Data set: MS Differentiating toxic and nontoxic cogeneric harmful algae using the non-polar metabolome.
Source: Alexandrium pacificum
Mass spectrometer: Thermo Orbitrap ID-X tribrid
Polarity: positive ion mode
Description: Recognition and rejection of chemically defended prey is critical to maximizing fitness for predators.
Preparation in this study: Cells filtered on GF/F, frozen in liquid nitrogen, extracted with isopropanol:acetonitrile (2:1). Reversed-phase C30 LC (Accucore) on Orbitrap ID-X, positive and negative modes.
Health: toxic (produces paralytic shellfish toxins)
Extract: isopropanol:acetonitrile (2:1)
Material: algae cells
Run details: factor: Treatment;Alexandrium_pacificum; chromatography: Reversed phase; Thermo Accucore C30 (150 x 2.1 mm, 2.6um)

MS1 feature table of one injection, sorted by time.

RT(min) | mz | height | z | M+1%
6.65 | 1386.848 | 7.7e5 | 1 | 85
6.65 | 850.714 | 7.5e5 | 1 | 47
6.66 | 992.755 | 2.4e6 | 1 | 61
6.66 | 914.687 | 7.7e5 | 1 | 58
6.67 | 906.776 | 1.5e6 | 1 | 65
6.67 | 973.732 | 1.5e6 | 1 | 46
6.67 | 855.691 | 9.6e5 | - | -
6.67 | 730.598 | 9.4e5 | 1 | 55
6.68 | 898.714 | 2.3e6 | 1 | 68
6.68 | 664.697 | 1.2e6 | 1 | 53
6.68 | 1099.709 | 8.9e5 | 1 | 63
6.68 | 688.588 | 8.4e5 | 1 | 44
6.68 | 602.572 | 7.8e5 | - | -
6.68 | 974.781 | 7.7e5 | 1 | 71
6.68 | 881.706 | 7.0e5 | - | -
6.69 | 904.703 | 4.3e6 | 1 | 59
6.69 | 878.687 | 4.2e6 | 1 | 65
6.69 | 910.714 | 1.5e6 | - | -
6.69 | 882.718 | 1.2e6 | - | -
6.69 | 928.703 | 1.1e6 | 1 | 67
6.69 | 1120.770 | 1.1e6 | 1 | 74
6.69 | 722.702 | 7.0e5 | 1 | 50
6.70 | 906.260 | 3.9e6 | 1 | 60
6.70 | 806.687 | 1.5e6 | 1 | 72
6.70 | 910.692 | 1.5e6 | - | -
6.70 | 952.739 | 1.4e6 | 1 | 84
6.70 | 994.723 | 1.1e6 | 1 | 46
6.70 | 934.692 | 1.1e6 | - | -
6.70 | 692.583 | 9.8e5 | 1 | 41
6.70 | 874.713 | 9.4e5 | - | -
6.70 | 911.617 | 8.4e5 | 1 | 64
6.70 | 976.739 | 7.6e5 | 1 | 75
6.71 | 894.661 | 2.2e6 | 1 | 57
6.71 | 904.761 | 1.5e6 | 1 | 59
6.71 | 884.755 | 8.6e5 | 1 | 34
6.72 | 948.729 | 4.3e6 | 1 | 67
6.72 | 806.630 | 3.1e6 | 1 | 45
6.72 | 742.598 | 1.5e6 | 1 | 46
6.72 | 954.718 | 1.1e6 | 1 | 76
6.72 | 911.717 | 1.0e6 | - | -
6.72 | 1332.913 | 8.1e5 | 1 | 93
6.72 | 872.698 | 2.0e6 | 1 | 47
6.73 | 173.448 | 1.1e6 | - | -
6.73 | 1069.847 | 9.4e5 | - | -
6.73 | 974.673 | 9.3e5 | 1 | 69
6.74 | 638.656 | 1.0e6 | - | -
6.74 | 1761.403 | 8.2e5 | 1 | 139
6.74 | 884.698 | 8.2e5 | 1 | 60
6.74 | 969.759 | 7.9e5 | - | -
6.74 | 846.682 | 7.8e5 | 1 | 53
6.75 | 936.786 | 4.2e6 | 1 | 50
6.75 | 812.698 | 3.7e6 | 1 | 55
6.75 | 892.724 | 3.5e6 | 1 | 70
6.75 | 934.712 | 3.2e6 | 1 | 59
6.75 | 950.802 | 2.9e6 | 1 | 60
6.75 | 1118.787 | 1.9e6 | 1 | 82
6.75 | 962.802 | 1.8e6 | 1 | 62
6.75 | 1047.819 | 1.3e6 | 1 | 70
6.75 | 664.588 | 8.9e5 | 1 | 40
6.75 | 1020.738 | 7.3e5 | 1 | 83
6.76 | 976.818 | 9.6e5 | 1 | 79
6.76 | 824.698 | 7.1e5 | 1 | 54
6.77 | 1094.787 | 2.5e6 | 1 | 90
6.77 | 804.672 | 2.4e6 | 1 | 46
6.77 | 1382.929 | 1.9e6 | 1 | 78
6.77 | 1068.844 | 1.5e6 | - | -
6.77 | 880.724 | 1.0e6 | 1 | 50
6.77 | 820.703 | 9.7e5 | 1 | 38
6.77 | 828.672 | 8.9e5 | 1 | 69
6.77 | 1004.791 | 8.0e5 | 1 | 94
6.77 | 1018.807 | 7.9e5 | 1 | 77
6.77 | 778.656 | 7.9e5 | - | -
6.77 | 752.640 | 7.5e5 | 1 | 70
6.78 | 952.739 | 4.1e6 | 1 | 69
6.78 | 870.661 | 2.8e6 | 1 | 69
6.78 | 966.755 | 2.7e6 | 1 | 72
6.78 | 887.616 | 1.9e6 | 1 | 52
6.78 | 906.740 | 9.4e5 | 1 | 65
6.78 | 792.781 | 9.3e5 | - | -
6.78 | 934.740 | 9.2e5 | - | -
6.79 | 960.708 | 4.4e6 | 1 | 65
6.79 | 924.729 | 2.3e6 | 1 | 72
6.79 | 978.755 | 2.3e6 | 1 | 73
6.79 | 992.770 | 1.7e6 | 1 | 60
6.79 | 950.781 | 1.4e6 | 1 | 46
6.79 | 1282.898 | 1.3e6 | 1 | 40
6.79 | 780.672 | 1.1e6 | 1 | 62
6.79 | 766.656 | 1.0e6 | 1 | 68
6.79 | 905.685 | 9.2e5 | 1 | 54
6.79 | 988.739 | 8.5e5 | - | -
6.79 | 810.640 | 8.2e5 | 1 | 78
6.79 | 970.807 | 7.4e5 | - | -
6.79 | 844.645 | 7.0e5 | 1 | 62
6.80 | 974.744 | 4.0e6 | 1 | 66
6.80 | 918.740 | 3.4e6 | 1 | 52
6.80 | 937.632 | 2.9e6 | 1 | 74
6.80 | 988.818 | 1.5e6 | 1 | 92
6.80 | 896.677 | 1.5e6 | 1 | 77
6.80 | 846.293 | 1.3e6 | 1 | 81
6.80 | 909.737 | 1.3e6 | 1 | 35
6.80 | 740.640 | 1.3e6 | 1 | 61
6.80 | 722.528 | 1.3e6 | 1 | 54
6.80 | 1002.833 | 1.0e6 | 1 | 69
6.80 | 750.559 | 8.9e5 | - | -
6.80 | 959.688 | 8.9e5 | 1 | 38
6.80 | 913.632 | 8.2e5 | 1 | 67
6.81 | 792.606 | 2.5e6 | 1 | 69
6.81 | 944.755 | 2.1e6 | 1 | 76
6.81 | 848.698 | 1.9e6 | 1 | 53
6.81 | 915.748 | 1.1e6 | 1 | 26
6.81 | 877.733 | 9.4e5 | - | -
6.81 | 1254.866 | 9.1e5 | 1 | 84
6.81 | 976.797 | 7.5e5 | 1 | 94
6.81 | 1014.833 | 7.5e5 | 1 | 73
6.82 | 926.745 | 2.5e6 | 1 | 65
6.82 | 806.622 | 2.2e6 | 1 | 55
6.82 | 1000.797 | 1.2e6 | 1 | 49
6.82 | 822.719 | 1.1e6 | 1 | 54
6.82 | 874.714 | 1.1e6 | - | -
6.82 | 1233.967 | 9.7e5 | - | -
6.83 | 856.703 | 2.7e6 | 1 | 62
6.83 | 955.700 | 1.2e6 | 1 | 81
6.83 | 1020.823 | 9.9e5 | 1 | 76
6.83 | 1170.818 | 8.9e5 | 1 | 108
6.83 | 1018.750 | 8.2e5 | - | -
6.84 | 884.734 | 4.1e6 | 1 | 61
6.84 | 976.760 | 2.0e6 | 1 | 62
6.84 | 994.771 | 1.5e6 | 1 | 77
6.84 | 808.703 | 1.0e6 | 1 | 58
6.84 | 1064.849 | 8.6e5 | 1 | 70
6.84 | 911.674 | 8.3e5 | 1 | 91
6.84 | 668.583 | 8.3e5 | - | -
6.84 | 1149.758 | 7.2e5 | 1 | 72
6.84 | 848.734 | 7.1e5 | - | -
6.84 | 614.572 | 4.3e6 | 1 | 46
6.84 | 1044.771 | 3.2e6 | 1 | 59
6.84 | 834.682 | 2.5e6 | 1 | 55
6.84 | 764.640 | 1.7e6 | 1 | 50
6.84 | 619.527 | 1.5e6 | 1 | 36
6.84 | 1005.716 | 1.2e6 | 1 | 50
6.84 | 1007.289 | 1.1e6 | 1 | 62
6.84 | 1216.065 | 1.1e6 | 1 | 84
6.84 | 1006.807 | 9.4e5 | 1 | 67
6.84 | 579.535 | 9.0e5 | - | -
6.84 | 935.674 | 8.2e5 | 1 | 70
6.84 | 954.776 | 8.0e5 | 1 | 70
6.85 | 537.572 | 4.4e6 | 1 | 44
6.85 | 624.677 | 2.4e6 | 1 | 40
6.85 | 912.708 | 1.9e6 | 1 | 70
6.85 | 889.632 | 1.8e6 | 1 | 80
6.85 | 640.588 | 1.2e6 | 1 | 52
6.85 | 1070.787 | 9.7e5 | 1 | 72
6.85 | 860.698 | 9.1e5 | - | -
6.85 | 1056.835 | 7.9e5 | - | -
6.86 | 954.755 | 4.8e6 | 1 | 76
6.86 | 968.770 | 3.3e6 | 1 | 68
6.86 | 870.740 | 1.7e6 | 1 | 47
6.86 | 638.692 | 1.4e6 | 1 | 45
6.86 | 960.765 | 1.0e6 | - | -
6.86 | 846.661 | 9.5e5 | 1 | 61
6.87 | 872.677 | 1.7e6 | 1 | 62
6.88 | 962.723 | 3.9e6 | 1 | 65
6.88 | 939.647 | 3.1e6 | 1 | 68
6.88 | 956.734 | 2.2e6 | 1 | 59
6.88 | 1026.776 | 2.2e6 | 1 | 77
6.88 | 656.583 | 1.5e6 | 1 | 39
6.88 | 1148.801 | 1.1e6 | 1 | 68
6.88 | 910.749 | 8.2e5 | 1 | 73
6.89 | 1054.828 | 2.7e6 | 1 | 67
6.89 | 570.546 | 2.7e6 | 1 | 32
6.89 | 553.519 | 1.9e6 | 1 | 39
6.89 | 902.744 | 1.9e6 | - | -
6.89 | 640.624 | 1.5e6 | 1 | 48
6.89 | 946.692 | 8.5e5 | 1 | 67
6.89 | 690.603 | 8.0e5 | - | -
6.89 | 900.765 | 7.5e5 | 1 | 66
6.89 | 875.717 | 7.4e5 | - | -
6.89 | 1080.844 | 7.2e5 | 1 | 53
6.90 | 902.724 | 4.3e6 | 1 | 61
6.90 | 876.729 | 3.2e6 | 1 | 49
6.90 | 830.687 | 3.1e6 | 1 | 64
6.90 | 916.739 | 2.4e6 | 1 | 58
6.90 | 826.714 | 1.8e6 | 1 | 55
6.90 | 820.646 | 1.7e6 | 1 | 60
6.90 | 861.680 | 1.5e6 | - | -
6.90 | 837.601 | 1.4e6 | 1 | 66
6.90 | 855.669 | 9.1e5 | 1 | 56
6.90 | 928.739 | 7.3e5 | 1 | 64
6.91 | 908.734 | 2.6e6 | 1 | 65
6.91 | 920.792 | 1.4e6 | 1 | 59
6.91 | 1381.928 | 1.3e6 | 1 | 74
6.91 | 952.797 | 1.3e6 | 1 | 93
6.91 | 960.765 | 1.1e6 | 1 | 84
6.91 | 808.645 | 1.0e6 | 1 | 45
6.91 | 934.807 | 8.1e5 | 1 | 74
6.91 | 886.713 | 7.9e5 | - | -
6.91 | 776.786 | 7.5e5 | 1 | 56
6.92 | 1016.828 | 1.4e6 | 1 | 65
6.92 | 1010.781 | 1.2e6 | 1 | 64
6.92 | 812.656 | 9.8e5 | - | -
